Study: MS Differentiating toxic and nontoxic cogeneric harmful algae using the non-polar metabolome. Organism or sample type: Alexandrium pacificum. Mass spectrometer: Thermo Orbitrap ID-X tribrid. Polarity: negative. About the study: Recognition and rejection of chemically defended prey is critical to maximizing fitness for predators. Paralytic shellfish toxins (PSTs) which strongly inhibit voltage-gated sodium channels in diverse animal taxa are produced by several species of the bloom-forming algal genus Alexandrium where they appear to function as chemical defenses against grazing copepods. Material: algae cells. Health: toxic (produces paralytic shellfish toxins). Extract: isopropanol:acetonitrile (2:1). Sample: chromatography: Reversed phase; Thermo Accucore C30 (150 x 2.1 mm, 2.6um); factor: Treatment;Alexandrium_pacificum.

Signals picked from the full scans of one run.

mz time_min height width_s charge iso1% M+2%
341.197 0.94 1.6e6 12 1 20 -
255.161 0.94 1.5e6 8 - - -
299.187 0.95 3.0e6 8 1 21 -
325.202 0.95 2.5e6 10 - - -
427.234 0.96 1.3e6 16 - - -
385.223 0.97 1.4e6 14 - - -
471.261 0.97 1.2e6 15 - - -
429.250 0.97 1.1e6 15 - - -
158.975 0.98 2.9e6 34 - - -
572.343 0.98 2.7e6 8 1 36 -
399.239 0.98 1.7e6 16 1 25 -
343.212 0.98 1.3e6 10 - - -
441.250 0.98 1.2e6 15 1 24 -
562.315 0.99 6.5e6 8 1 26 28
271.192 0.99 3.8e6 8 1 18 -
729.435 0.99 2.9e6 9 1 43 34
313.202 0.99 2.0e6 11 1 22 -
443.265 0.99 1.2e6 18 1 28 -
339.217 1.00 2.6e6 12 1 19 -
269.176 1.00 2.2e6 9 - - -
526.340 1.00 2.0e6 7 1 32 -
243.161 1.00 1.7e6 9 - - -
213.056 1.00 1.7e6 6 1 14 -
719.406 1.00 1.7e6 9 1 38 60
369.228 1.00 1.6e6 16 1 20 -
686.321 1.00 1.6e6 6 1 46 -
469.281 1.00 1.2e6 20 1 22 -
357.228 1.01 2.0e6 12 1 18 -
413.255 1.02 1.6e6 22 - - -
301.202 1.02 1.3e6 10 - - -
197.808 1.03 1.6e6 2 - - -
195.811 1.03 1.4e6 2 - - -
383.244 1.05 1.8e6 23 1 26 -
285.207 1.06 2.4e6 10 - - -
327.218 1.06 2.2e6 15 1 22 -
693.458 1.06 1.3e6 12 1 49 11
353.233 1.07 1.9e6 13 - - -
257.176 1.08 1.4e6 9 1 17 -
385.259 1.10 1.5e6 20 1 24 -
283.192 1.11 3.6e6 10 1 19 -
197.808 1.11 1.3e6 2 - - -
195.811 1.11 1.2e6 2 - - -
342.236 1.12 1.3e6 11 - - -
197.808 1.14 5.5e6 2 - - -
195.811 1.14 4.7e6 2 - - -
199.805 1.14 2.6e6 2 - - -
341.233 1.15 5.5e6 12 - - -
299.223 1.15 1.2e6 12 1 20 -
367.249 1.16 2.2e6 17 1 25 -
297.207 1.18 2.4e6 20 - - -
355.249 1.23 2.5e6 20 - - -
441.286 1.24 1.2e6 34 - - -
399.275 1.26 1.5e6 24 1 29 -
197.808 1.27 1.9e6 2 - - -
195.811 1.27 1.6e6 2 - - -
720.353 1.27 1.5e6 9 - - -
397.260 1.27 1.3e6 28 - - -
170.833 1.28 2.3e6 24 - - -
168.836 1.28 1.4e6 25 - - -
172.830 1.28 1.4e6 24 1 13 48
381.264 1.29 1.6e6 22 - - -
1155.621 1.29 1.5e6 7 1 59 33
265.148 1.30 2.6e6 10 1 13 6
313.239 1.31 6.8e6 10 1 19 2
719.349 1.31 3.7e6 9 - - -
297.153 1.32 3.6e6 11 1 20 5
293.140 1.32 1.7e6 8 1 17 -
985.517 1.35 1.3e6 20 1 56 21
327.254 1.36 3.3e6 10 1 20 -
311.223 1.37 2.3e6 25 - - -
343.249 1.37 1.6e6 12 1 20 -
369.264 1.39 1.9e6 25 - - -
555.280 1.44 5.0e6 8 1 29 4
325.238 1.44 3.7e6 12 1 24 -
427.307 1.45 1.3e6 28 - - -
395.280 1.45 1.1e6 24 1 29 -
479.266 1.47 1.2e6 14 - - -
321.174 1.47 2.1e6 9 1 17 -
557.296 1.49 3.8e6 8 1 30 5
507.338 1.52 1.2e6 2 - - -
311.169 1.53 1.2e7 10 1 18 5
158.975 1.57 2.1e6 6 - - -
506.335 1.58 6.8e6 7 1 31 4
383.280 1.59 7.1e6 10 1 23 -
409.296 1.59 1.8e6 15 1 26 -
421.227 1.64 4.8e6 9 1 25 5
441.323 1.64 2.4e6 22 - - -
297.244 1.68 2.5e6 7 - - -
662.950 1.69 1.5e6 7 1 14 -
397.296 1.71 2.9e6 10 1 25 -
455.338 1.71 1.3e6 10 1 29 -
606.364 1.71 3.9e7 7 1 35 7
439.307 1.71 1.5e6 20 - - -
371.280 1.71 1.5e6 9 1 29 -
448.261 1.72 1.4e6 6 1 23 -
583.312 1.72 1.3e6 6 1 26 -
293.180 1.72 1.1e6 7 1 16 -
355.285 1.73 1.1e7 7 1 23 2
327.254 1.73 1.7e6 8 1 24 -
423.312 1.73 1.4e6 22 - - -
365.269 1.73 1.2e6 6 1 26 -
325.184 1.75 1.8e7 7 1 19 5
339.254 1.75 2.5e6 11 1 26 -
369.301 1.80 4.7e6 8 1 22 -
385.296 1.81 2.6e6 10 1 24 -
509.298 1.81 1.4e6 6 1 33 -
341.269 1.83 1.5e6 7 1 21 -
497.349 1.83 1.4e6 33 - - -
367.285 1.84 5.4e6 6 1 21 3
399.312 1.84 1.4e6 8 1 28 -
483.333 1.84 1.2e6 30 1 35 -
555.284 1.85 2.5e6 6 1 25 -
564.375 1.85 1.8e6 6 1 26 6
437.328 1.85 1.2e6 24 - - -
158.975 1.86 3.0e6 14 1 5 -
257.213 1.88 1.4e6 6 - - -
377.200 1.91 1.1e7 6 1 18 4
477.126 1.91 2.2e6 6 1 18 -
295.228 1.91 1.8e6 5 1 22 -
755.408 1.91 1.4e6 4 1 35 -
353.269 1.93 2.5e6 12 1 24 -
339.199 1.94 1.1e7 6 1 20 5
669.184 1.94 5.5e6 6 1 45 12
341.212 1.95 1.4e6 4 1 26 -
425.327 1.97 1.0e7 7 1 28 3
327.254 1.97 1.6e6 8 - - -
273.187 1.97 1.4e6 5 1 20 -
367.228 1.98 3.2e6 4 1 24 -
451.343 1.99 2.1e6 9 - - -
411.312 2.00 2.7e6 22 1 27 -
534.366 2.01 9.6e7 4 1 30 4
1023.732 2.01 4.5e6 4 1 61 19
474.344 2.01 2.5e6 4 1 22 -
271.228 2.01 1.7e6 7 1 15 -
762.944 2.02 1.4e6 5 1 18 -
483.370 2.03 4.8e6 13 1 30 -
469.354 2.05 2.6e6 13 1 28 -
497.386 2.05 2.5e6 13 - - -
467.338 2.05 1.7e6 34 1 32 -
499.365 2.05 1.5e6 14 1 32 -
555.390 2.05 1.2e6 24 1 37 -
339.290 2.06 5.6e6 4 1 21 -
440.347 2.06 1.2e6 13 - - -
675.354 2.08 6.2e6 5 1 43 10
473.283 2.08 4.8e6 4 1 28 -
683.200 2.08 4.4e6 4 1 45 16
413.327 2.08 2.6e6 8 1 27 -
481.354 2.08 1.8e6 15 - - -
407.317 2.08 1.5e6 4 1 24 -
655.205 2.09 1.1e6 4 1 31 -
639.173 2.10 2.5e6 4 1 44 14
685.179 2.10 1.2e6 4 1 36 -
397.332 2.11 1.6e7 6 1 26 -
369.301 2.11 5.6e6 6 1 23 -
321.210 2.12 2.1e6 4 - - -
341.269 2.13 2.3e6 7 1 20 -
427.307 2.13 1.5e6 6 1 29 -
711.502 2.13 1.2e6 3 1 37 -
411.348 2.14 9.7e6 4 1 25 -
427.343 2.14 8.4e6 5 1 30 -
437.247 2.14 6.4e6 4 1 26 37
439.343 2.14 3.8e6 19 - - -
511.401 2.14 3.5e6 6 1 33 -
553.412 2.14 2.2e6 7 1 29 -
447.276 2.14 2.1e6 6 - - -
495.370 2.14 2.1e6 10 1 30 -
485.385 2.14 1.9e6 6 1 31 -
471.370 2.14 1.3e6 8 1 33 -
551.397 2.14 1.1e6 9 1 41 -
453.359 2.15 4.7e6 7 1 28 -
397.275 2.15 3.5e6 4 1 33 -
539.396 2.15 3.0e6 13 1 31 -
509.386 2.15 2.6e6 21 1 29 -
525.381 2.15 2.5e6 14 1 34 -
501.196 2.15 2.1e6 4 1 28 -
523.402 2.15 2.1e6 18 1 33 -
465.359 2.15 2.1e6 10 1 31 -
597.437 2.15 1.8e6 12 - - -
595.421 2.15 1.7e6 13 1 33 -
569.405 2.15 1.6e6 11 1 37 -
583.421 2.15 1.5e6 19 1 41 -
527.397 2.15 1.5e6 13 1 34 -
581.405 2.15 1.4e6 15 1 42 -
511.365 2.15 1.3e6 24 1 32 -
579.426 2.15 1.3e6 7 1 32 -
413.364 2.15 1.3e6 6 - - -
639.447 2.15 1.3e6 12 1 39 -
485.349 2.15 1.2e6 5 1 30 -
565.410 2.15 1.2e6 9 1 34 -
810.537 2.15 1.2e6 3 - - -
609.437 2.15 1.2e6 17 1 38 -
479.375 2.15 1.2e6 14 1 38 -
567.390 2.15 1.2e6 14 1 37 -
811.533 2.16 4.9e6 3 1 59 18
441.359 2.16 3.8e6 7 1 24 -
847.488 2.16 1.9e6 4 1 49 -
425.364 2.16 1.1e6 13 1 35 -
835.452 2.17 2.2e7 3 1 43 10
409.332 2.17 7.2e6 4 1 25 4
861.468 2.17 1.7e6 4 1 46 -
